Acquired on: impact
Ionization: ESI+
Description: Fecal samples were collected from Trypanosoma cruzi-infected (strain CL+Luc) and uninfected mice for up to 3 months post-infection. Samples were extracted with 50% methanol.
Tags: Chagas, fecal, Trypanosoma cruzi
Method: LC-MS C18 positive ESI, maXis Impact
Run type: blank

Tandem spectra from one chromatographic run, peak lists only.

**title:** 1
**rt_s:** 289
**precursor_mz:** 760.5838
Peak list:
185.081;5|184.078;100|
125.005;19|86.103;27

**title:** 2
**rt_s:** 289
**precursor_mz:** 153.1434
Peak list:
153.144;100|98.335;5|
97.082;11

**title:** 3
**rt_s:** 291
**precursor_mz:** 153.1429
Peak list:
153.145;100|125.112;14|
125.097;5|96.085;8|
94.072;12

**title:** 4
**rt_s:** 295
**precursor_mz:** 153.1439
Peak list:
153.143;100|125.116;4|
109.083;8|96.088;11|
83.068;7

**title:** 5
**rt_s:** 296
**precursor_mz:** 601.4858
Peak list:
601.485;53|248.014;25|
247.016;41|233.000;34|
231.010;24|229.007;96|
217.004;26|214.990;51|
214.011;22|213.010;93|
210.994;21|200.999;20|
198.995;46|198.016;36|
197.015;100|194.998;48|
180.984;22|179.002;46

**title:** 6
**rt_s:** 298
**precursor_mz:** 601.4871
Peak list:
601.494;14|248.018;14|
247.014;63|232.997;32|
231.021;21|229.005;72|
217.002;31|214.990;64|
214.011;21|213.010;80|
210.992;17|199.994;14|
198.995;55|197.016;100|
195.002;40|180.982;15|
179.004;24|164.988;14

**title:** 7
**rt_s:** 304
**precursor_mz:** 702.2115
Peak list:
383.141;18|359.034;21|
355.071;50|303.024;19|
301.060;18|300.063;41|
299.064;62|285.010;56|
283.031;31|227.045;21|
226.048;24|225.046;94|
223.066;27|207.033;16|
184.075;46|167.062;42|
149.049;19|91.064;100

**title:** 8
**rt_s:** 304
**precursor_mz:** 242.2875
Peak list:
242.287;100|224.162;11|
223.168;22|147.049;8|
146.048;5|145.043;8|
142.161;16|135.996;10|
133.026;8|131.035;15|
130.054;33|129.053;26|
124.091;10|114.018;13|
113.044;11|89.062;16

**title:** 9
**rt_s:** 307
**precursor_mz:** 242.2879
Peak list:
242.288;100|205.116;7|
147.045;7|130.056;19|
130.028;11|129.053;69|
113.015;8|112.045;10|
95.010;8

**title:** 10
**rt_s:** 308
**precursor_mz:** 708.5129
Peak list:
663.466;18|608.400;20|
607.396;51|552.331;23|
551.334;26|497.270;14|
496.266;45|495.267;76|
441.216;19|440.214;20|
439.205;100|384.139;33|
383.141;58|327.081;76|
327.050;14|251.045;20|
184.077;16|147.125;24

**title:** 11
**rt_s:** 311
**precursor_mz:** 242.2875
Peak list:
242.287;100|225.134;5|
223.162;8|189.025;5|
165.055;9|163.119;8|
153.060;9|147.045;17|
145.049;11|131.031;6|
129.055;31|127.032;6|
115.015;6|111.042;25|
95.010;12|77.007;11

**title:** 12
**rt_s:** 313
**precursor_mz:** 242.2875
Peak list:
242.290;100|225.179;5|
225.142;7|224.170;7|
223.166;6|199.230;7|
160.095;7|150.067;9|
147.024;7|145.050;6|
131.029;5|130.052;5|
130.036;5|129.056;33|
127.034;7|111.041;6|
95.090;8|82.061;5

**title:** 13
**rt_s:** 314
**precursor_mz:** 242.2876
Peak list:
242.288;100|223.169;8|
161.089;8|146.053;6|
133.024;4|131.036;6|
130.055;9|129.053;52|
127.033;10|122.002;10|
120.085;6|113.023;30|
112.035;5|109.106;6|
95.024;7|85.114;10

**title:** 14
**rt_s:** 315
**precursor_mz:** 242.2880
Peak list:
242.287;100|202.158;7|
202.079;6|161.059;7|
158.975;6|149.079;10|
147.040;7|146.050;11|
145.073;9|145.047;22|
133.031;6|131.029;19|
129.055;55|113.021;20|
100.085;11|95.013;9|
85.109;18|80.060;12

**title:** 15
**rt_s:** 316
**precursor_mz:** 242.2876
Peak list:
242.290;100|202.003;20|
147.041;11|131.032;37|
129.053;49|129.031;15|
126.978;11|119.032;9|
115.022;10|113.026;44|
111.043;19|107.090;15|
107.066;6|95.023;11|
94.071;10|92.957;8|
85.108;15|82.059;9

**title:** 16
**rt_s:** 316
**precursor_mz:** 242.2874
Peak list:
242.291;100|230.893;6|
225.146;6|175.088;8|
147.045;9|131.033;19|
130.054;15|129.053;38|
129.034;8|116.030;9|
114.021;10|113.021;47|
113.005;10|111.043;16|
106.075;9|96.020;7|
86.069;6|77.014;18

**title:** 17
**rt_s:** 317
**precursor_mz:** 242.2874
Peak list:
242.286;100|195.099;15|
187.123;10|176.067;8|
147.049;16|129.052;75|
121.034;8|114.023;8|
113.024;48|111.041;16|
108.986;8|102.045;8|
98.101;11|97.010;13|
95.041;13|95.012;10|
85.110;9|77.012;27

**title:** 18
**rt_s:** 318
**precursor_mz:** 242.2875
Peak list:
242.286;100|215.077;6|
171.080;5|159.094;4|
151.071;5|149.140;7|
147.036;5|145.043;5|
129.054;31|127.039;5|
121.080;6|113.022;10|
111.045;6|95.013;5|
85.085;6

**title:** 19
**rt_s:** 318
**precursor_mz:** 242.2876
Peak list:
242.285;100|223.165;15|
173.078;9|151.061;13|
147.043;25|145.047;18|
131.031;16|130.059;10|
129.054;93|127.038;9|
114.015;11|113.016;12|
111.047;8|109.103;8|
100.027;10|85.109;25|
78.013;8|77.015;7

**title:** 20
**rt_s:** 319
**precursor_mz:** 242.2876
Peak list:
242.291;100|225.144;6|
224.169;6|223.162;6|
174.129;7|174.107;10|
167.066;6|160.078;9|
145.046;6|143.064;8|
129.053;36|129.029;10|
127.039;8|114.025;8|
111.047;25|93.078;9|
89.993;12|85.110;15

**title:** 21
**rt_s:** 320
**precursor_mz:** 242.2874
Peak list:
242.286;100|223.166;15|
184.017;5|183.952;4|
147.046;8|147.020;9|
133.026;15|131.035;7|
129.051;24|114.028;4|
113.022;15|111.040;8|
95.014;17

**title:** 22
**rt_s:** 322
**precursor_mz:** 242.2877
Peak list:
242.289;100|225.149;11|
199.125;9|165.052;9|
160.090;13|157.067;11|
148.049;10|147.042;7|
146.047;6|145.043;9|
133.980;14|133.033;12|
131.026;6|129.054;34|
119.091;12|114.030;9|
113.022;17|111.037;8

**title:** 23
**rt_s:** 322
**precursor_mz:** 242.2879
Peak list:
242.288;100|183.103;5|
170.098;6|165.051;8|
155.074;8|147.050;5|
146.051;6|142.124;6|
131.033;5|130.049;4|
129.051;39|121.108;7|
115.019;11|113.022;12|
112.038;7|111.042;14|
85.108;5|77.014;9

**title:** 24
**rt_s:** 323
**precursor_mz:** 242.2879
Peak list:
242.287;100|224.164;10|
182.198;6|181.096;7|
172.118;7|148.037;6|
147.043;10|145.046;12|
129.052;47|127.037;12|
115.020;9|114.025;6|
113.014;9|111.045;19|
111.015;8|94.037;9|
91.984;5|85.105;26

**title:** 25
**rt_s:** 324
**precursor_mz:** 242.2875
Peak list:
242.288;100|223.169;6|
145.045;17|134.077;6|
133.029;21|131.031;27|
130.053;8|129.054;32|
124.067;10|118.040;9|
115.017;5|113.024;10|
107.089;6|96.011;9|
95.009;11|86.111;4|
79.028;6

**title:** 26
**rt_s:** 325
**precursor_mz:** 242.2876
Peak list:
242.289;100|208.132;7|
208.029;6|207.830;5|
186.067;10|174.070;7|
131.043;6|130.055;12|
129.054;38|120.043;6|
118.037;9|115.019;8|
113.023;10|111.046;9|
111.014;12|95.011;8|
85.107;7|75.036;12

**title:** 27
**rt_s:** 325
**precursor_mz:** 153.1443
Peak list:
153.144;100|124.096;9|
114.099;5|111.100;11|
97.090;9

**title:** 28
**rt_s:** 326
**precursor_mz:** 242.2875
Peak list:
242.287;100|225.142;7|
160.095;19|148.049;6|
147.042;8|145.041;14|
144.079;7|131.035;6|
130.043;6|129.053;37|
127.021;6|113.022;15|
111.046;10|92.057;6

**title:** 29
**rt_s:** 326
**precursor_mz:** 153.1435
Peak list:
153.142;100|124.095;4|
112.086;7|111.096;14|
111.063;11|110.070;7|
109.082;6|98.080;9|
96.092;10|83.070;6

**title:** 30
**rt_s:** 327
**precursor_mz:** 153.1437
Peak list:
153.142;100|147.838;5|
125.116;8|116.972;4|
116.059;9|111.097;15|
110.098;6|96.089;13|
92.056;7

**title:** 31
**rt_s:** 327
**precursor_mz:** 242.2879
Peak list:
242.286;100|227.143;8|
207.129;9|198.133;6|
149.064;7|147.047;8|
131.031;17|129.053;49|
129.029;17|113.019;6|
111.032;14|100.119;9|
95.021;10|91.026;9|
85.111;9

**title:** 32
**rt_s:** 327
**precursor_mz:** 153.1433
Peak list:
153.145;100|125.110;5|
111.099;9|98.083;6|
98.012;7|97.014;3|
96.085;11

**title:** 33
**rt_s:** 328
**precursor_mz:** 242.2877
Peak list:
242.290;100|227.137;7|
224.131;11|223.165;26|
199.125;8|198.221;7|
172.099;6|147.046;24|
145.046;31|145.028;9|
135.095;10|129.053;63|
113.025;24|112.986;11|
111.039;9

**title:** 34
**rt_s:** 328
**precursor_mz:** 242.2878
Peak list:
242.285;100|227.095;5|
224.172;8|198.133;9|
147.041;18|146.044;9|
145.046;7|131.031;5|
130.056;6|129.058;62|
129.035;5|114.026;20|
113.019;37|111.039;8|
97.015;7|95.040;6|
95.012;10

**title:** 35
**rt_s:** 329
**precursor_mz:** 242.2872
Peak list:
242.285;100|228.138;7|
223.166;12|221.138;8|
179.114;12|147.838;6|
147.818;5|147.043;12|
145.050;21|130.052;9|
129.048;11|129.030;4|
113.022;20|111.043;19|
81.060;10

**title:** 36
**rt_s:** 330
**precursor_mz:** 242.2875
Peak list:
242.288;100|227.137;5|
225.150;5|223.160;3|
207.130;6|147.043;25|
145.047;18|133.021;7|
131.058;5|131.035;10|
129.054;71|113.021;21|
111.040;9|100.118;6|
97.107;6|95.023;5|
82.077;7

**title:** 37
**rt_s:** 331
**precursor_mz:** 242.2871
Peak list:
242.288;100|240.782;5|
225.148;7|223.157;11|
207.132;6|196.112;9|
165.095;9|147.043;11|
131.031;8|130.056;15|
129.052;28|127.038;6|
113.021;18|85.111;8|
81.006;6|79.967;12|
78.014;6

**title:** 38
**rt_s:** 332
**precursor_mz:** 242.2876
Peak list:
242.289;100|227.118;10|
224.241;7|224.171;9|
223.166;28|170.077;6|
156.090;7|147.040;23|
145.048;24|132.025;7|
129.055;40|129.033;6|
127.038;6|119.026;10|
115.018;6|113.021;9|
111.051;9|101.122;7

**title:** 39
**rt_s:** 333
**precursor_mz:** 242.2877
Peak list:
242.288;100|226.985;5|
225.112;6|193.102;4|
167.070;8|161.116;6|
148.037;7|147.040;7|
142.034;8|131.057;7|
130.057;6|129.054;37|
123.060;5|113.020;14|
111.044;25|109.032;5|
95.016;9|86.115;7

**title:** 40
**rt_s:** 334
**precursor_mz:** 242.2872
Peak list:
242.286;100|223.165;13|
191.061;9|163.091;10|
161.109;8|160.087;9|
145.052;18|133.081;11|
131.037;17|129.057;48|
119.098;9|115.015;10|
114.023;7|113.020;26|
111.042;14|95.011;12|
94.036;7|85.109;8

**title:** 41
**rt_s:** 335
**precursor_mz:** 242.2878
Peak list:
242.288;100|145.964;3|
145.051;4|129.054;28|
113.023;18|95.011;3

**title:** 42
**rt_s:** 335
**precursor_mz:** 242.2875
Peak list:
242.288;100|227.144;6|
223.163;3|207.135;4|
186.071;6|160.090;5|
159.087;5|151.072;3|
145.025;5|131.049;4|
130.054;4|129.053;40|
127.038;3|113.023;18|
95.021;3|77.013;6

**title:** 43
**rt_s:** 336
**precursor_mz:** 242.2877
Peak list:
242.290;100|224.172;6|
223.167;17|149.045;7|
147.044;6|145.049;13|
144.084;8|133.985;6|
132.032;6|131.052;8|
131.033;6|129.051;46|
121.027;6|115.018;13|
113.020;21|100.028;8|
95.012;6|78.013;7

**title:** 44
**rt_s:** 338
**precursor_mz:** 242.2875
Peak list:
242.288;100|227.142;5|
225.148;5|216.123;13|
215.150;5|195.081;5|
147.043;8|145.051;10|
130.054;23|129.053;30|
113.024;7|111.040;9|
110.077;9|95.092;8|
95.014;9

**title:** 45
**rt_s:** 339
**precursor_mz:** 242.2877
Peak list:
242.285;81|226.119;7|
223.155;4|199.237;12|
149.006;7|147.045;19|
145.046;27|143.160;8|
135.094;9|133.075;10|
133.030;9|131.028;8|
129.051;100|114.023;10|
113.024;28|95.011;20|
85.109;24|75.033;9

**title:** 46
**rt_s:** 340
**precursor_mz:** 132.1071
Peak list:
121.954;10|118.971;7|
117.965;14|116.976;20|
107.017;23|106.021;28|
99.013;9|98.014;43|
97.017;48|88.012;15|
86.104;100

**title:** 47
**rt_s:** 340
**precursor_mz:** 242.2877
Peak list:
242.287;100|166.111;8|
145.045;22|131.050;10|
131.033;5|129.052;42|
127.033;9|115.015;8|
114.023;7|113.023;18|
94.998;6

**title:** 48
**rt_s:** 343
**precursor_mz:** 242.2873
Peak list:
242.289;100|225.088;6|
223.165;15|194.076;7|
153.090;7|145.046;14|
133.028;11|132.074;5|
132.034;6|131.033;20|
129.054;21|126.059;7|
121.028;6|115.019;7|
115.004;7|113.024;24|
111.043;12|83.095;8

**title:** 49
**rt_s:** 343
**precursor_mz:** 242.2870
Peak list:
242.287;100|195.118;10|
168.066;8|145.047;7|
130.097;18|130.053;8|
129.049;35|115.019;15|
113.023;39|111.042;25|
95.023;9|93.046;14|
80.029;13|77.014;11

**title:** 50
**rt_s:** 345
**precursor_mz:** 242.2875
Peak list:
242.288;100|225.146;5|
223.167;18|161.052;4|
145.047;6|133.082;3|
131.048;6|130.056;5|
129.053;20|129.030;11|
121.046;6|113.023;20|
111.029;8|96.019;7|
85.108;8

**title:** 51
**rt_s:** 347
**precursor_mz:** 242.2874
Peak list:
242.288;100|223.161;18|
207.126;6|153.069;5|
147.100;6|147.048;7|
145.052;9|129.053;77|
128.994;9|127.034;6|
124.082;5|117.080;7|
115.015;8|114.024;14|
113.023;56|109.083;5|
95.022;12|85.108;5

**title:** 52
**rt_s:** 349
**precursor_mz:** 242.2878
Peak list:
242.285;100|225.113;9|
220.833;20|207.136;9|
147.040;14|133.025;9|
131.054;7|131.033;8|
130.056;14|129.053;45|
127.045;8|114.950;9|
114.021;10|113.022;35|
100.121;8|100.026;8|
95.012;7|79.028;7

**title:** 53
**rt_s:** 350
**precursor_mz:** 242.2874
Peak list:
242.287;100|223.164;4|
200.202;6|173.084;8|
147.047;14|147.028;4|
145.051;13|140.110;3|
138.063;5|131.032;17|
130.050;6|129.053;76|
115.019;10|114.024;4|
113.022;11|111.042;10|
95.011;5|85.108;7

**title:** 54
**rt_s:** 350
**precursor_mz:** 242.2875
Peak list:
242.286;100|227.151;11|
207.136;11|201.052;9|
156.093;7|150.060;5|
146.052;9|145.046;26|
141.059;10|133.058;13|
130.048;11|129.075;7|
129.050;31|115.017;9|
113.024;12|111.042;10|
85.109;32

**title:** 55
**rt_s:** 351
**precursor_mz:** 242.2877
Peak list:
242.288;100|172.102;8|
167.066;5|147.042;14|
145.077;8|145.050;17|
138.068;5|131.031;13|
130.039;8|129.054;73|
129.013;7|120.031;7|
118.041;6|115.021;11|
113.021;19|111.042;6|
95.010;10|77.015;5

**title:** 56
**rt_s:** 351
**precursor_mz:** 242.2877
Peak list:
242.288;100|172.093;7|
147.039;7|145.044;25|
130.060;8|129.054;56|
113.012;13|111.042;9|
102.043;9|95.008;6|
90.984;8

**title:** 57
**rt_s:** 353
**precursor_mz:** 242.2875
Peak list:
242.286;100|223.165;6|
160.087;3|157.066;4|
147.044;14|145.049;5|
140.836;6|137.062;5|
132.033;6|131.056;4|
130.057;5|129.054;36|
113.022;6|111.046;8|
111.035;6|107.072;7

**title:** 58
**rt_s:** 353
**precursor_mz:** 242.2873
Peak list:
242.286;100|223.169;12|
207.130;5|172.094;3|
146.088;5|145.048;12|
131.047;10|131.030;7|
130.044;13|129.052;77|
117.047;8|115.021;8|
113.023;23|112.017;10|
111.044;13|95.015;12|
91.064;7

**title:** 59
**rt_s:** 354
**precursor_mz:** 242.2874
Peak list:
242.289;100|223.165;6|
147.042;5|145.049;25|
145.023;7|131.026;10|
130.057;8|129.053;39|
115.021;6|114.022;9|
113.022;15|111.042;14|
108.086;12|100.121;9|
95.013;21|85.098;6

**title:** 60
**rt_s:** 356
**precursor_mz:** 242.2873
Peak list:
242.289;100|223.166;3|
221.149;5|200.084;6|
171.077;4|163.100;6|
147.045;6|145.044;10|
129.053;45|113.036;5|
113.022;5|111.043;6|
97.016;5|95.065;5|
95.012;5|82.061;4

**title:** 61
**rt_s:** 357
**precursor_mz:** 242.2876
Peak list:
242.288;100|224.168;3|
173.115;7|168.056;5|
147.042;11|145.053;6|
131.047;10|130.049;6|
129.052;21|119.035;5|
113.021;19|111.043;14|
95.011;4|85.110;4|
81.041;6|77.013;3

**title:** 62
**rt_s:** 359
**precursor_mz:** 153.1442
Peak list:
153.145;100|125.114;12|
97.083;4|96.089;13

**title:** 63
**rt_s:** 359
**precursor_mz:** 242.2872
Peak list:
242.286;100|227.138;6|
224.168;11|207.143;8|
204.105;5|202.109;4|
175.041;7|168.109;7|
148.046;5|147.042;8|
146.091;9|145.048;14|
131.033;17|129.054;59|
120.031;9|119.036;7|
113.019;19

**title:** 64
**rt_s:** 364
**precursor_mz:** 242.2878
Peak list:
242.289;100|159.083;6|
133.030;12|129.055;40|
95.066;7

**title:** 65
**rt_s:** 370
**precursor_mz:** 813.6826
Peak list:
185.079;7|184.078;100|
125.005;18|86.103;17

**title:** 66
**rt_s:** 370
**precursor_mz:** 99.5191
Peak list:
98.009;16|97.016;100|
89.013;14|88.011;36|
74.947;11

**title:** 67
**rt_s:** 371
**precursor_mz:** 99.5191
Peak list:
98.013;36|97.017;100|
93.963;6|92.954;18|
88.034;6|88.012;49|
84.002;8|79.004;7|
74.946;14

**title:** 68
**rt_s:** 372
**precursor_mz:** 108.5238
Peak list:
106.023;54|102.962;8|
98.016;17|97.016;100|
96.018;23|92.960;10|
88.010;26|84.010;6|
75.007;18

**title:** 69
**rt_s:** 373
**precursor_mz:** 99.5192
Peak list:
98.013;33|97.093;7|
97.016;100|94.955;10|
92.955;31|89.006;8|
88.012;40|76.941;5|
75.952;7|74.949;10

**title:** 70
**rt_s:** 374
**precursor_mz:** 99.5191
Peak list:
98.016;11|97.017;100|
96.015;2|94.952;3|
93.965;3|90.014;3|
89.010;4|88.041;3|
88.013;24|87.935;4|
86.026;4|85.944;2|
84.952;3|79.028;9|
76.943;2

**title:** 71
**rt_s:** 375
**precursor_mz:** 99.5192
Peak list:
98.015;19|97.017;100|
95.013;5|93.011;6|
92.953;4|92.930;5|
91.973;3|89.006;5|
88.034;12|88.013;30|
87.996;6|87.976;4|
79.023;3|79.004;8|
75.951;3|74.945;6

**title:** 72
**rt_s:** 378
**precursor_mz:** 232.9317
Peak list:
222.942;5|221.943;5|
218.940;5|214.920;7|
200.951;7|194.949;19|
176.947;7|170.965;6|
166.962;6|161.129;7|
158.934;19|148.947;7|
138.995;5|130.939;16|
102.977;17|86.965;5|
85.974;8|84.966;100

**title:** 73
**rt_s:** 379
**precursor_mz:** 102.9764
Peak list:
102.975;7|100.009;13|
97.035;100|90.026;14|
88.031;96|84.960;7|
79.027;48|77.026;11|
75.944;9|74.982;9

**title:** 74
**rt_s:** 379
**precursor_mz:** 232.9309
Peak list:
232.932;11|214.928;9|
202.176;16|196.906;8|
194.952;26|193.973;11|
183.020;8|182.906;10|
179.941;9|176.945;17|
171.957;10|162.918;8|
158.931;19|130.936;10|
120.992;8|102.965;11|
84.967;100|81.079;10
